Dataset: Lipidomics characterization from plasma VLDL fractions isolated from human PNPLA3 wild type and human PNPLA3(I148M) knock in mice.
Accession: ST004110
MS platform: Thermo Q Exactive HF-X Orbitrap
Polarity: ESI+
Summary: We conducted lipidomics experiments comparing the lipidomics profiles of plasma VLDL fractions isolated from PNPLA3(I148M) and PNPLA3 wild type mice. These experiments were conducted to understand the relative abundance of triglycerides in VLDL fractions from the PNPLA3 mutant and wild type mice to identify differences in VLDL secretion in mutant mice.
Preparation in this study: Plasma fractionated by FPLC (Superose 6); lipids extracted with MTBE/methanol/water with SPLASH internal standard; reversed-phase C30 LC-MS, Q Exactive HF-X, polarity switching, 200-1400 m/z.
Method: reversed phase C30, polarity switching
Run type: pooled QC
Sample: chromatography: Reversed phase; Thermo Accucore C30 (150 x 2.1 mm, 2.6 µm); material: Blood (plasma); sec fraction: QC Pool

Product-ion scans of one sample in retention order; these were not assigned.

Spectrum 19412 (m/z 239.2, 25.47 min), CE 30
(50.4; 33)
(58.9; 35)
(63.0; 39)
(65.4; 34)
(65.6; 39)
(68.4; 38)
(71.3; 36)
(74.1; 39)
(77.0; 31)
(98.9; 34)
(100.9; 35)
(103.0; 37)
(108.1; 37)
(108.9; 32)
(108.9; 31)
(116.8; 32)
(119.6; 38)
(119.7; 41)
(127.6; 34)
(135.9; 35)
(148.1; 33)
(225.0; 100)

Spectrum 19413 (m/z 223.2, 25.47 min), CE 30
(51.9; 45)
(52.5; 52)
(55.8; 56)
(56.3; 53)
(63.0; 53)
(63.0; 58)
(63.1; 77)
(63.1; 67)
(64.1; 56)
(65.5; 51)
(65.6; 67)
(65.6; 61)
(68.3; 63)
(68.3; 61)
(68.3; 55)
(68.3; 100)
(71.2; 55)
(81.0; 58)
(87.7; 56)
(115.3; 58)
(134.7; 60)
(173.6; 54)

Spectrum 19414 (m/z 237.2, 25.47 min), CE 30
(50.9; 54)
(60.6; 53)
(61.0; 50)
(61.8; 52)
(62.9; 72)
(63.0; 68)
(63.1; 49)
(65.6; 46)
(66.1; 49)
(68.0; 53)
(68.3; 52)
(71.0; 52)
(71.1; 54)
(76.0; 48)
(77.3; 58)
(79.2; 51)
(97.6; 57)
(108.7; 46)
(156.3; 54)
(197.1; 53)
(225.2; 80)
(225.2; 100)

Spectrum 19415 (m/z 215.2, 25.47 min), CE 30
(59.0; 80)
(62.3; 97)
(70.4; 80)
(122.3; 83)
(138.9; 83)
(196.9; 100)

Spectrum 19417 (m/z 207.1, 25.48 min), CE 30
(62.1; 71)
(63.0; 71)
(65.5; 78)
(65.5; 73)
(68.1; 89)
(68.2; 84)
(74.0; 100)
(77.3; 76)
(80.8; 87)
(84.5; 91)
(89.0; 79)
(98.2; 88)
(106.9; 88)
(107.7; 82)
(115.4; 77)
(116.6; 76)
(131.0; 82)
(133.7; 77)
(147.8; 81)
(183.3; 81)

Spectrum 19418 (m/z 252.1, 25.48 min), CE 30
(50.1; 52)
(50.1; 58)
(52.7; 53)
(53.7; 49)
(54.1; 48)
(56.3; 55)
(59.5; 50)
(64.1; 53)
(68.2; 53)
(84.5; 61)
(92.0; 56)
(123.6; 67)
(126.1; 56)
(140.6; 63)
(224.2; 53)
(224.9; 100)

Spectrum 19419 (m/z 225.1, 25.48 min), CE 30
(50.2; 77)
(52.4; 69)
(55.8; 79)
(65.3; 69)
(68.2; 100)
(73.0; 71)
(77.3; 75)
(79.3; 73)
(80.9; 75)
(85.5; 76)
(91.1; 72)
(102.1; 75)
(148.8; 73)
(162.2; 77)
(175.5; 78)
(198.4; 72)

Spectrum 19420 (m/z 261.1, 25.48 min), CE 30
(52.1; 40)
(61.0; 32)
(61.2; 36)
(65.4; 36)
(68.1; 34)
(68.1; 38)
(70.9; 35)
(76.9; 34)
(87.7; 32)
(142.6; 34)
(163.9; 33)
(167.0; 33)
(170.1; 37)
(224.9; 100)
(250.1; 35)

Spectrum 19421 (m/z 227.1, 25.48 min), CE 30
(50.7; 40)
(52.1; 39)
(53.2; 39)
(63.5; 53)
(66.7; 42)
(85.3; 56)
(110.7; 39)
(125.7; 39)
(126.4; 41)
(132.6; 40)
(164.5; 41)
(224.8; 100)

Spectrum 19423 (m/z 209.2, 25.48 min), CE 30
(56.3; 72)
(63.1; 81)
(63.1; 71)
(63.1; 71)
(63.1; 100)
(63.1; 74)
(65.6; 80)
(65.6; 67)
(65.7; 78)
(65.7; 69)
(68.3; 71)
(68.4; 87)
(71.3; 88)
(77.6; 76)
(94.0; 82)
(97.7; 71)
(159.0; 66)
(177.6; 79)
(181.9; 70)
(185.2; 66)
(201.7; 73)

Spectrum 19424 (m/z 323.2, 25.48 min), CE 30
(51.6; 27)
(63.0; 33)
(63.0; 36)
(63.1; 26)
(64.0; 28)
(65.6; 36)
(65.7; 28)
(66.5; 29)
(68.3; 28)
(68.3; 27)
(68.3; 29)
(68.4; 29)
(75.4; 27)
(77.5; 27)
(87.6; 29)
(97.6; 28)
(103.4; 31)
(115.3; 36)
(150.1; 27)
(221.6; 32)
(223.4; 100)
(248.7; 28)

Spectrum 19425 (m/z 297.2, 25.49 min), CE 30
(60.2; 43)
(62.9; 66)
(65.2; 53)
(73.9; 45)
(77.8; 49)
(80.9; 54)
(89.3; 60)
(94.1; 51)
(97.3; 55)
(97.5; 59)
(99.1; 54)
(174.9; 50)
(202.4; 60)
(221.2; 50)
(225.4; 100)
(288.2; 52)

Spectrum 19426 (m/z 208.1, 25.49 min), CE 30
(54.4; 70)
(56.2; 62)
(56.5; 81)
(68.1; 79)
(80.8; 73)
(81.5; 79)
(84.6; 86)
(88.5; 74)
(96.1; 74)
(102.4; 100)
(106.6; 67)
(119.7; 74)
(142.2; 78)

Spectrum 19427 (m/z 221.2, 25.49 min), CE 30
(54.3; 78)
(58.8; 76)
(61.0; 87)
(63.5; 75)
(66.1; 70)
(66.3; 78)
(76.9; 78)
(82.2; 79)
(98.3; 80)
(101.1; 79)
(103.3; 100)
(151.0; 79)
(162.0; 86)
(180.0; 88)
(213.1; 77)

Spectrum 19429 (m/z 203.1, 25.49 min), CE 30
(51.2; 74)
(56.8; 79)
(60.0; 79)
(63.0; 95)
(71.0; 92)
(77.4; 86)
(86.8; 86)
(94.5; 83)
(95.0; 93)
(100.1; 80)
(143.8; 77)
(144.4; 100)
(149.1; 88)
(169.0; 83)
(180.4; 95)

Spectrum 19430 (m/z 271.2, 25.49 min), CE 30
(60.5; 42)
(60.5; 39)
(62.9; 36)
(65.3; 37)
(65.4; 38)
(68.1; 41)
(71.5; 39)
(74.1; 45)
(76.8; 37)
(77.3; 37)
(81.7; 36)
(92.7; 41)
(102.2; 36)
(131.0; 42)
(142.5; 35)
(186.3; 41)
(202.3; 36)
(214.7; 39)
(225.6; 100)

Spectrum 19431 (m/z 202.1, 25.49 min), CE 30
(51.3; 75)
(57.5; 77)
(62.8; 95)
(77.2; 100)
(84.1; 84)
(90.8; 70)
(92.4; 68)
(92.7; 75)
(95.0; 71)
(102.3; 76)
(110.1; 92)
(115.8; 86)
(157.7; 72)

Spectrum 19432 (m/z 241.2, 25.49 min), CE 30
(60.4; 25)
(62.9; 26)
(65.3; 35)
(65.4; 27)
(68.0; 31)
(68.1; 29)
(68.1; 27)
(79.2; 24)
(80.7; 27)
(87.8; 25)
(107.9; 26)
(110.5; 26)
(110.9; 25)
(131.9; 25)
(144.3; 27)
(145.6; 26)
(160.2; 25)
(161.4; 24)
(166.9; 25)
(198.9; 25)
(220.2; 24)
(223.9; 100)

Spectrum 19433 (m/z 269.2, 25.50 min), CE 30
(50.1; 41)
(50.7; 43)
(57.8; 42)
(60.3; 51)
(64.3; 50)
(66.0; 46)
(68.6; 42)
(71.5; 44)
(78.0; 44)
(78.9; 46)
(79.9; 47)
(81.4; 44)
(85.1; 43)
(95.5; 47)
(144.9; 49)
(185.5; 42)
(200.9; 49)
(206.0; 44)
(211.0; 51)
(223.9; 100)
(223.9; 76)

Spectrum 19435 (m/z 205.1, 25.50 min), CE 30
(56.2; 58)
(56.2; 69)
(58.2; 64)
(60.8; 64)
(61.4; 62)
(62.9; 72)
(65.4; 100)
(71.0; 71)
(73.3; 69)
(73.8; 61)
(76.8; 60)
(79.7; 74)
(88.5; 66)
(92.7; 66)
(113.8; 77)
(122.6; 70)
(144.9; 73)
(166.9; 83)
(177.5; 70)
(183.9; 75)
(203.2; 68)

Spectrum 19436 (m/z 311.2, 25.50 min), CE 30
(63.0; 23)
(63.0; 20)
(66.0; 20)
(66.5; 23)
(69.7; 24)
(82.8; 28)
(84.5; 23)
(87.4; 24)
(102.1; 20)
(102.2; 23)
(126.3; 21)
(127.5; 22)
(127.7; 22)
(130.4; 22)
(164.5; 29)
(164.9; 21)
(167.3; 23)
(204.8; 24)
(222.4; 100)
(226.6; 25)
(244.5; 28)
(260.4; 26)

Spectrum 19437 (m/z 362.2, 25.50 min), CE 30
(50.2; 32)
(56.1; 25)
(56.1; 29)
(62.7; 30)
(68.1; 34)
(77.5; 33)
(87.9; 32)
(89.4; 33)
(89.9; 30)
(92.8; 29)
(106.4; 35)
(115.3; 45)
(170.1; 32)
(196.6; 34)
(224.0; 100)
(322.5; 41)

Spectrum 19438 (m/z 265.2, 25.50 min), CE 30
(56.3; 26)
(62.8; 40)
(65.4; 36)
(68.1; 37)
(68.1; 31)
(70.9; 33)
(73.8; 32)
(73.9; 32)
(74.5; 30)
(84.3; 31)
(102.0; 35)
(145.5; 28)
(181.4; 27)
(215.9; 28)
(224.3; 100)
(224.3; 36)
(256.7; 36)

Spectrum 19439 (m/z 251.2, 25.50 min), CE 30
(56.4; 53)
(61.0; 51)
(61.0; 61)
(63.4; 51)
(63.4; 62)
(63.9; 54)
(65.9; 58)
(66.0; 51)
(68.7; 52)
(68.7; 53)
(71.6; 55)
(93.3; 50)
(106.6; 50)
(108.4; 52)
(138.2; 52)
(151.5; 67)
(163.3; 49)
(193.4; 51)
(224.2; 100)
(224.3; 67)
(227.4; 63)
(243.9; 56)

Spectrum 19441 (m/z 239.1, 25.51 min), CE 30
(53.0; 36)
(54.0; 36)
(60.3; 41)
(62.7; 43)
(67.9; 53)
(67.9; 53)
(70.8; 48)
(77.0; 39)
(77.1; 46)
(132.9; 42)
(136.7; 36)
(148.6; 43)
(149.8; 44)
(224.2; 56)
(224.2; 100)

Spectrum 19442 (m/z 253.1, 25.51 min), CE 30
(62.7; 75)
(65.2; 84)
(65.2; 79)
(65.2; 92)
(67.9; 77)
(70.8; 67)
(73.8; 70)
(73.9; 67)
(78.6; 71)
(88.2; 63)
(110.5; 67)
(125.2; 67)
(148.6; 64)
(225.3; 100)

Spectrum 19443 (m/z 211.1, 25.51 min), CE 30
(52.7; 87)
(53.3; 88)
(54.5; 80)
(61.2; 75)
(62.7; 88)
(62.7; 77)
(65.1; 74)
(65.2; 70)
(66.5; 68)
(67.9; 100)
(67.9; 83)
(77.0; 87)
(77.0; 77)
(84.2; 84)
(90.6; 93)
(97.4; 77)
(128.3; 87)
(129.9; 77)
(147.7; 88)
(162.3; 83)
(192.3; 92)

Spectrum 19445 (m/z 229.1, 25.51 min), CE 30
(54.6; 40)
(55.1; 41)
(56.5; 37)
(58.6; 47)
(71.4; 47)
(89.5; 48)
(96.4; 43)
(119.9; 51)
(133.1; 40)
(141.4; 44)
(144.2; 46)
(184.9; 41)
(217.3; 38)
(224.8; 100)

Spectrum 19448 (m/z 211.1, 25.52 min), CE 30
(54.5; 69)
(55.1; 65)
(60.4; 71)
(60.5; 88)
(62.8; 71)
(62.8; 77)
(65.4; 78)
(68.0; 100)
(68.1; 74)
(68.1; 98)
(74.0; 82)
(74.3; 79)
(80.7; 82)
(84.5; 74)
(97.9; 81)
(103.5; 74)
(115.2; 87)
(125.9; 83)
(133.2; 73)
(145.8; 70)
(162.4; 79)

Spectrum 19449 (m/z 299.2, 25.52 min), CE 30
(52.5; 49)
(55.8; 56)
(60.5; 56)
(62.8; 63)
(63.8; 52)
(65.4; 65)
(66.2; 66)
(66.7; 50)
(92.4; 55)
(113.1; 74)
(115.2; 58)
(129.0; 58)
(149.2; 58)
(174.6; 82)
(178.9; 60)
(191.1; 59)
(194.8; 65)
(222.1; 59)
(223.3; 65)
(225.4; 100)
(241.2; 53)
(288.1; 58)

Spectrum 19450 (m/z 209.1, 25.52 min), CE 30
(55.3; 86)
(58.8; 84)
(60.5; 83)
(60.5; 100)
(62.9; 79)
(62.9; 81)
(112.1; 81)
(121.9; 92)
(122.9; 85)
(124.0; 90)
(136.3; 68)
(144.0; 79)
(150.5; 79)
(181.6; 87)
(181.7; 76)

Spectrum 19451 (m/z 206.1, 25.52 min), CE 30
(50.3; 73)
(56.5; 99)
(58.8; 94)
(63.0; 88)
(63.5; 100)
(66.1; 97)
(71.6; 86)
(76.9; 86)
(82.9; 85)
(85.3; 75)
(102.5; 78)
(108.2; 96)
(109.9; 69)
(113.8; 80)
(133.6; 85)
(146.9; 83)
(170.8; 90)
(183.5; 91)

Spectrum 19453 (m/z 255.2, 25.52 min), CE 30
(59.0; 48)
(61.3; 45)
(63.3; 43)
(63.6; 46)
(89.5; 44)
(95.1; 49)
(112.2; 41)
(118.0; 43)
(120.7; 41)
(125.0; 43)
(187.5; 45)
(224.2; 100)
(224.9; 48)
(229.6; 49)

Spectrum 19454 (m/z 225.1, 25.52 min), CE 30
(51.0; 35)
(57.4; 32)
(60.6; 37)
(62.9; 41)
(63.0; 36)
(63.1; 52)
(63.1; 36)
(64.6; 34)
(68.2; 63)
(68.3; 67)
(70.5; 32)
(71.2; 47)
(88.7; 39)
(103.8; 36)
(127.8; 37)
(158.6; 37)
(158.9; 41)
(169.8; 39)
(225.0; 100)

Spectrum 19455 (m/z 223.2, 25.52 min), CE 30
(50.2; 88)
(52.7; 85)
(60.6; 84)
(61.1; 95)
(65.3; 86)
(65.5; 83)
(65.5; 84)
(68.3; 90)
(71.2; 83)
(77.4; 82)
(94.1; 82)
(138.6; 85)
(145.8; 85)
(160.2; 100)
(168.8; 94)
(195.3; 86)
(201.6; 86)

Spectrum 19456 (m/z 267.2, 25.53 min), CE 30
(57.2; 28)
(60.2; 28)
(63.0; 29)
(63.5; 33)
(64.1; 24)
(65.5; 26)
(65.5; 25)
(68.2; 33)
(68.2; 35)
(68.4; 26)
(93.3; 26)
(96.1; 31)
(104.0; 27)
(120.2; 29)
(122.1; 29)
(159.3; 28)
(212.0; 31)
(223.7; 100)
(223.7; 28)
(227.0; 35)
(239.5; 29)

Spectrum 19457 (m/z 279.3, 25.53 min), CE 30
(63.5; 33)
(66.0; 31)
(71.8; 28)
(75.7; 31)
(84.0; 30)
(97.7; 30)
(104.2; 30)
(110.4; 28)
(111.8; 26)
(112.9; 27)
(134.3; 32)
(223.7; 100)
(232.0; 36)
(250.7; 31)

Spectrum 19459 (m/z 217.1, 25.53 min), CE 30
(50.4; 85)
(58.7; 90)
(65.5; 100)
(65.5; 96)
(65.6; 79)
(65.6; 79)
(65.7; 90)
(71.0; 98)
(72.1; 79)
(74.1; 90)
(74.1; 88)
(80.4; 87)
(114.6; 96)
(136.4; 89)
(137.4; 91)
(150.4; 88)
(159.7; 100)
(175.1; 81)
(182.9; 90)
(186.7; 82)
(197.7; 80)
(215.1; 91)

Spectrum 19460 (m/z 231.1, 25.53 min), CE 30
(53.2; 30)
(60.5; 40)
(65.4; 35)
(65.4; 36)
(65.4; 35)
(65.5; 35)
(68.1; 31)
(68.2; 37)
(68.8; 33)
(80.7; 35)
(84.4; 33)
(92.7; 29)
(97.3; 34)
(107.8; 31)
(113.9; 35)
(146.5; 33)
(159.8; 37)
(184.7; 32)
(205.9; 33)
(223.9; 100)

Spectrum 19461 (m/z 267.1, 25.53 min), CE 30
(50.5; 27)
(53.6; 25)
(56.4; 29)
(57.6; 27)
(60.4; 36)
(62.8; 30)
(62.8; 28)
(63.3; 26)
(65.3; 29)
(65.4; 30)
(68.0; 43)
(68.1; 29)
(74.0; 30)
(76.5; 28)
(77.4; 27)
(80.7; 29)
(98.6; 27)
(119.4; 34)
(144.6; 27)
(209.0; 31)
(224.1; 100)
(249.8; 34)

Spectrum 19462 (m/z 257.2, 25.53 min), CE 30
(50.4; 26)
(51.5; 25)
(58.2; 25)
(62.6; 25)
(63.3; 33)
(65.3; 30)
(65.4; 28)
(68.2; 28)
(70.9; 29)
(74.1; 30)
(81.1; 24)
(84.3; 30)
(115.3; 29)
(150.6; 29)
(174.4; 27)
(221.5; 100)
(221.6; 56)
(240.8; 29)

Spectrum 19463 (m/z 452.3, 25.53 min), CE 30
(55.8; 23)
(63.4; 24)
(66.1; 20)
(67.0; 20)
(68.7; 23)
(68.8; 29)
(68.8; 26)
(72.9; 22)
(74.7; 22)
(80.2; 21)
(88.4; 21)
(97.6; 20)
(99.1; 22)
(143.5; 21)
(160.7; 24)
(179.7; 24)
(197.6; 20)
(221.5; 100)
(221.6; 41)
(301.5; 43)

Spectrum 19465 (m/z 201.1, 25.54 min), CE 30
(56.5; 72)
(56.8; 71)
(57.5; 78)
(58.3; 71)
(62.8; 70)
(62.9; 87)
(62.9; 66)
(65.4; 78)
(65.4; 100)
(65.9; 67)
(66.3; 71)
(71.0; 76)
(74.0; 79)
(77.3; 90)
(92.7; 81)
(104.3; 73)
(115.3; 80)
(115.3; 71)
(142.3; 71)
(149.4; 74)
(175.8; 75)
(201.0; 76)

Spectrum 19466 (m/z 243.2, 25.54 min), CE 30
(51.6; 26)
(53.4; 27)
(60.5; 32)
(62.8; 28)
(65.3; 29)
(65.4; 26)
(65.4; 25)
(68.2; 30)
(68.2; 30)
(68.2; 32)
(77.2; 26)
(80.3; 25)
(81.7; 29)
(202.0; 24)
(202.1; 26)
(223.9; 100)
(231.8; 29)
(232.5; 30)

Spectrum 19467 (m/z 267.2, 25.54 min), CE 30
(60.9; 35)
(65.3; 38)
(65.4; 45)
(65.4; 48)
(65.4; 38)
(68.1; 38)
(75.5; 38)
(82.5; 44)
(90.4; 36)
(102.4; 49)
(124.6; 42)
(132.2; 37)
(141.8; 34)
(167.4; 40)
(167.8; 38)
(224.8; 100)

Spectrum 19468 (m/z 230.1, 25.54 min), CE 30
(51.4; 48)
(55.2; 48)
(55.7; 52)
(65.3; 50)
(65.3; 48)
(65.4; 53)
(65.4; 41)
(71.3; 54)
(77.1; 47)
(93.4; 49)
(98.0; 57)
(98.9; 54)
(109.3; 52)
(113.8; 50)
(136.2; 66)
(149.9; 52)
(161.3; 51)
(186.8; 56)
(222.2; 48)
(225.3; 100)

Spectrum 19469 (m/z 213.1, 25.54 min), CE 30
(52.2; 71)
(52.9; 74)
(58.6; 71)
(58.9; 69)
(60.3; 76)
(63.4; 75)
(63.4; 83)
(63.4; 100)
(66.1; 75)
(68.7; 91)
(71.5; 78)
(74.8; 70)
(78.0; 75)
(85.2; 88)
(98.2; 75)
(100.6; 72)
(114.6; 74)
(158.2; 83)
(161.0; 78)
(162.2; 78)

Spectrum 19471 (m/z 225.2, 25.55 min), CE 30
(54.2; 64)
(63.1; 73)
(64.3; 70)
(65.5; 100)
(65.6; 92)
(65.7; 79)
(67.7; 68)
(68.3; 83)
(71.1; 78)
(71.1; 77)
(77.4; 85)
(89.2; 77)
(111.9; 79)
(133.9; 73)
(168.9; 74)
(187.2; 85)

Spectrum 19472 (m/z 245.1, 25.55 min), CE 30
(54.5; 28)
(56.6; 27)
(58.9; 28)
(60.6; 32)
(63.0; 32)
(65.6; 38)
(68.3; 33)
(68.3; 27)
(68.4; 27)
(68.4; 34)
(68.4; 26)
(70.8; 33)
(72.5; 29)
(88.7; 34)
(138.3; 32)
(145.0; 31)
(186.1; 30)
(193.1; 30)
(222.8; 100)

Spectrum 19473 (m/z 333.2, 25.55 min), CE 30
(55.0; 37)
(56.2; 38)
(63.1; 44)
(68.2; 53)
(117.0; 41)
(121.2; 40)
(141.3; 39)
(225.6; 100)
(238.8; 44)
(246.9; 46)
(306.4; 44)

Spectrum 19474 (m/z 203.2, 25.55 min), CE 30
(55.9; 80)
(60.5; 85)
(60.5; 100)
(65.4; 87)
(65.5; 78)
(65.5; 80)
(65.5; 91)
(65.5; 72)
(68.2; 97)
(68.2; 100)
(71.1; 88)
(71.1; 84)
(74.1; 79)
(80.8; 91)
(87.2; 79)
(91.4; 93)
(96.8; 83)
(104.8; 88)
(145.1; 74)
(173.2; 75)

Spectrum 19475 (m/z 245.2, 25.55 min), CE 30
(53.2; 48)
(63.5; 49)
(68.7; 46)
(69.6; 43)
(70.9; 49)
(81.7; 55)
(85.7; 48)
(97.0; 44)
(224.4; 100)

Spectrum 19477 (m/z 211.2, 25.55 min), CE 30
(52.2; 65)
(58.9; 70)
(62.9; 94)
(62.9; 88)
(68.1; 100)
(68.2; 76)
(71.0; 72)
(77.2; 76)
(77.3; 83)
(77.3; 79)
(80.0; 73)
(84.5; 70)
(92.9; 83)
(94.8; 64)
(113.0; 69)
(113.4; 80)
(122.2; 73)
(124.6; 83)
(125.2; 62)
(141.7; 76)
(190.2; 81)
(194.2; 73)

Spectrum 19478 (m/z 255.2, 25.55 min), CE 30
(54.0; 24)
(59.9; 24)
(64.0; 32)
(64.0; 29)
(65.5; 29)
(66.0; 32)
(67.1; 29)
(70.9; 34)
(80.0; 31)
(81.7; 38)
(84.6; 25)
(108.2; 28)
(116.6; 30)
(119.7; 27)
(184.1; 37)
(218.0; 32)
(224.3; 100)

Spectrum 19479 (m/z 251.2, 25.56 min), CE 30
(51.7; 51)
(53.8; 46)
(53.9; 51)
(56.7; 47)
(58.2; 51)
(65.4; 57)
(65.4; 49)
(74.1; 58)
(77.5; 46)
(79.5; 50)
(80.8; 51)
(84.2; 55)
(87.8; 48)
(124.5; 50)
(131.1; 54)
(134.1; 49)
(138.3; 51)
(177.1; 50)
(208.2; 46)
(225.0; 100)
(225.0; 63)
(236.2; 50)

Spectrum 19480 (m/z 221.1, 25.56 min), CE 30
(57.1; 61)
(61.0; 58)
(62.1; 70)
(62.8; 100)
(65.2; 59)
(65.3; 69)
(65.3; 66)
(70.8; 74)
(73.9; 95)
(76.7; 58)
(84.4; 97)
(86.1; 61)
(90.4; 54)
(110.8; 60)
(123.3; 71)
(123.9; 66)
(133.3; 75)
(137.8; 67)
(180.8; 64)
(198.2; 68)
(216.2; 80)

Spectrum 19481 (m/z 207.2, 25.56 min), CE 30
(56.3; 64)
(57.8; 62)
(58.6; 62)
(58.7; 64)
(63.2; 73)
(63.3; 64)
(63.3; 66)
(63.3; 83)
(63.4; 68)
(63.4; 77)
(65.9; 62)
(68.6; 68)
(68.7; 68)
(81.4; 75)
(98.2; 100)
(111.4; 61)
(123.0; 67)
(133.8; 72)
(163.2; 65)

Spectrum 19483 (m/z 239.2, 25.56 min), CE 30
(51.6; 44)
(55.4; 43)
(62.2; 52)
(71.1; 46)
(79.5; 45)
(84.0; 50)
(88.6; 43)
(110.9; 41)
(146.4; 42)
(225.0; 100)

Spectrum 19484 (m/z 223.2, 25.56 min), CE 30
(50.4; 92)
(50.7; 85)
(56.0; 91)
(63.0; 92)
(63.0; 100)
(65.4; 86)
(65.5; 95)
(65.6; 78)
(71.1; 82)
(93.1; 91)
(111.0; 84)
(112.1; 99)

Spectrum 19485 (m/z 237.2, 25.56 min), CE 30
(55.3; 45)
(58.0; 43)
(60.5; 47)
(60.6; 41)
(60.6; 50)
(61.0; 50)
(68.2; 48)
(68.2; 59)
(68.2; 45)
(74.1; 52)
(80.8; 46)
(84.4; 44)
(84.5; 62)
(86.4; 43)
(97.3; 48)
(97.8; 49)
(117.6; 43)
(125.2; 40)
(152.0; 42)
(224.8; 67)
(224.9; 100)
